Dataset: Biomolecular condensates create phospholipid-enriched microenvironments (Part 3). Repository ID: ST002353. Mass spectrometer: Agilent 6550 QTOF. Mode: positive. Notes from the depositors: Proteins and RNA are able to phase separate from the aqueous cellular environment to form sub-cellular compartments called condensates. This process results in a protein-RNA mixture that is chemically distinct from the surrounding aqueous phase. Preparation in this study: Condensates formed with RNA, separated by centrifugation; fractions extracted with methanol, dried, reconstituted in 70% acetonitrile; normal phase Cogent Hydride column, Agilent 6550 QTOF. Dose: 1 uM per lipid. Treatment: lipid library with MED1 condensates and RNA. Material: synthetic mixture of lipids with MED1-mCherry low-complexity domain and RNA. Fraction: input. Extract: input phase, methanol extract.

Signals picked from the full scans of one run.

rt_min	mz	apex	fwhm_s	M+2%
8.99	363.361	6.9e3	29	-
8.99	207.137	6.8e3	18	-
8.99	166.092	6.5e3	16	-
8.99	191.143	6.3e3	24	-
8.99	230.142	5.8e3	9	-
9.01	740.464	2.7e4	17	-
9.01	269.139	2.3e4	86	-
9.01	265.253	1.7e4	65	-
9.01	190.091	1.3e4	17	-
9.01	269.174	1.0e4	47	-
9.01	813.574	8.5e3	10	-
9.01	355.319	8.2e3	37	-
9.01	299.181	7.2e3	21	-
9.01	344.210	6.7e3	28	-
9.01	339.228	6.3e3	18	-
9.01	559.094	5.9e3	13	-
9.02	249.221	2.2e4	96	-
9.02	227.163	2.2e4	91	-
9.02	324.216	1.5e4	74	-
9.02	287.230	1.1e4	7	-
9.02	240.205	9.3e3	25	-
9.02	245.180	6.9e3	18	-
9.02	192.102	6.4e3	10	-
9.02	319.288	5.9e3	6	-
9.04	307.300	2.7e4	84	-
9.04	154.086	2.5e4	84	-
9.04	267.195	1.5e4	66	-
9.04	167.107	1.1e4	46	-
9.04	279.269	1.1e4	47	-
9.04	183.102	1.1e4	44	-
9.04	250.182	1.0e4	45	-
9.04	344.115	1.0e4	31	-
9.04	709.017	9.6e3	13	-
9.04	713.012	8.9e3	7	-
9.04	711.014	8.7e3	7	-
9.04	214.087	7.5e3	31	-
9.04	337.233	6.8e3	28	-
9.04	331.131	6.4e3	10	-
9.04	141.101	6.3e3	15	-
9.04	369.336	6.2e3	27	-
9.04	647.103	5.9e3	5	-
9.05	309.205	1.9e4	73	-
9.05	267.124	1.7e4	66	-
9.05	313.236	1.7e4	86	-
9.05	335.148	1.4e4	13	-
9.05	200.129	1.2e4	46	-
9.05	167.080	1.1e4	46	-
9.05	223.164	9.9e3	7	-
9.05	376.994	9.0e3	7	-
9.05	489.133	8.9e3	19	-
9.05	349.145	7.7e3	12	-
9.05	234.186	7.2e3	26	-
9.05	301.143	7.0e3	20	-
9.05	119.054	6.9e3	17	-
9.05	193.123	5.6e3	18	-
9.07	364.099	2.0e4	9	-
9.07	341.198	1.5e4	47	-
9.07	265.180	1.5e4	66	-
9.07	224.165	1.2e4	50	-
9.07	238.224	1.1e4	46	-
9.07	178.107	8.9e3	8	-
9.07	355.286	8.7e3	40	-
9.07	264.240	8.2e3	17	-
9.07	109.101	8.1e3	36	-
9.07	268.103	7.4e3	13	-
9.07	270.172	7.2e3	33	-
9.07	329.259	7.1e3	9	-
9.07	298.202	6.9e3	31	-
9.07	250.223	6.3e3	23	-
9.09	253.044	2.2e4	9	-
9.09	402.235	1.6e4	10	-
9.09	253.143	1.4e4	67	-
9.09	249.185	1.3e4	63	-
9.09	265.214	8.8e3	26	-
9.09	356.243	8.4e3	40	-
9.09	329.273	8.3e3	22	-
9.09	363.250	6.7e3	14	-
9.09	369.301	6.3e3	25	-
9.09	182.081	5.6e3	20	-
9.09	323.219	5.6e3	5	-
9.10	235.059	1.7e4	14	-
9.10	307.199	1.4e4	7	-
9.10	188.075	1.1e4	32	-
9.10	289.143	8.4e3	33	-
9.10	273.219	8.3e3	12	-
9.10	707.017	7.8e3	6	-
9.10	270.249	6.5e3	30	-
9.10	240.164	6.2e3	14	-
9.10	207.173	6.1e3	25	-
9.10	157.059	6.1e3	8	-
9.10	290.254	5.2e3	8	-
9.12	674.463	2.8e4	62	-
9.12	224.128	2.3e4	87	-
9.12	252.241	2.2e4	93	-
9.12	354.230	2.2e4	78	-
9.12	350.058	2.1e4	121	-
9.12	199.169	1.7e4	90	-
9.12	285.242	1.6e4	64	-
9.12	703.021	1.4e4	14	84
9.12	184.047	1.2e4	44	-
9.12	185.154	1.1e4	49	-
9.12	300.256	7.5e3	34	-
9.12	258.242	6.7e3	8	-
9.12	247.130	6.2e3	22	-
9.12	97.075	5.6e3	9	-
9.12	207.100	5.5e3	15	-
9.14	313.194	2.3e4	65	-
9.14	241.181	1.8e4	84	-
9.14	222.148	1.7e4	58	-
9.14	191.105	1.4e4	62	-
9.14	346.332	1.1e4	11	-
9.14	343.289	7.8e3	11	-
9.14	263.124	7.7e3	32	-
9.14	706.452	7.2e3	21	-
9.14	272.224	7.1e3	27	-
9.14	274.199	6.7e3	20	-
9.14	344.284	6.2e3	25	-
9.14	340.215	6.1e3	15	-
9.14	346.259	5.7e3	12	-
9.14	169.123	5.1e3	17	-
9.15	276.192	1.6e4	46	-
9.15	257.175	1.6e4	48	-
9.15	271.191	1.4e4	46	-
9.15	95.085	9.8e3	40	-
9.15	247.226	7.5e3	35	-
9.15	256.128	7.4e3	22	-
9.15	347.332	6.7e3	16	-
9.15	316.249	6.6e3	16	-
9.15	137.061	6.0e3	14	-
9.15	204.117	5.5e3	10	-
9.17	399.107	2.5e4	31	-
9.17	239.163	2.0e4	77	-
9.17	111.053	1.2e4	33	-
9.17	315.258	9.6e3	5	-
9.17	575.548	8.3e3	13	-
9.17	286.240	7.7e3	19	-
9.17	202.144	7.7e3	32	-
9.17	218.137	6.7e3	24	-
9.17	285.136	6.7e3	25	-
9.17	794.995	6.4e3	11	-
9.17	229.118	6.3e3	6	-
9.17	358.299	5.6e3	12	-
9.17	123.045	5.1e3	7	-
9.19	165.055	2.0e4	71	-
9.19	701.022	1.7e4	11	-
9.19	641.108	1.1e4	13	-
9.19	1047.034	9.8e3	9	62
9.19	524.022	8.7e3	7	-
9.19	573.535	8.7e3	12	-
9.19	342.303	7.2e3	29	-
9.19	1045.037	6.6e3	7	-
9.19	796.992	5.5e3	6	-
9.20	368.253	1.3e4	44	-
9.20	125.070	1.1e4	36	-
9.20	253.179	1.1e4	42	-
9.20	251.129	1.1e4	13	-
9.20	273.209	1.1e4	11	-
9.20	139.086	8.7e3	15	-
9.20	561.534	8.6e3	11	-
9.20	252.128	8.3e3	12	-
9.20	523.024	7.1e3	5	-
9.20	288.219	5.7e3	9	-
9.20	643.105	5.7e3	5	-
9.20	139.113	5.7e3	8	-
9.20	525.020	5.5e3	4	-
9.20	192.103	5.2e3	9	-
9.20	370.333	5.1e3	11	-
9.20	272.192	4.7e3	8	-
9.22	323.185	1.8e4	75	-
9.22	559.519	1.5e4	13	-
9.22	208.048	8.0e3	36	-
9.22	280.258	6.0e3	9	-
9.24	371.001	2.1e4	16	-
9.24	211.131	1.1e4	43	-
9.24	247.205	6.7e3	25	-
9.24	287.188	5.2e3	7	-
9.24	480.513	5.0e3	7	-
9.25	547.519	3.0e4	11	-
9.25	318.301	2.8e4	10	-
9.25	220.170	2.2e4	118	-
9.25	383.254	2.1e4	96	-
9.25	86.060	2.0e4	33	-
9.25	226.189	1.8e4	39	-
9.25	197.154	1.8e4	78	-
9.25	262.180	1.7e4	14	-
9.25	369.242	1.5e4	49	-
9.25	721.006	1.1e4	13	-
9.25	255.159	1.1e4	45	-
9.25	347.231	8.5e3	17	-
9.25	305.273	8.5e3	29	-
9.25	264.196	8.3e3	15	-
9.25	141.093	7.6e3	7	-
9.25	473.265	7.4e3	33	-
9.25	201.112	7.4e3	34	-
9.25	328.287	7.0e3	30	-
9.25	332.244	5.5e3	4	-
9.25	316.254	5.2e3	4	-
9.25	412.273	5.0e3	6	-
9.25	214.121	4.9e3	8	-
9.25	934.639	4.9e3	11	-
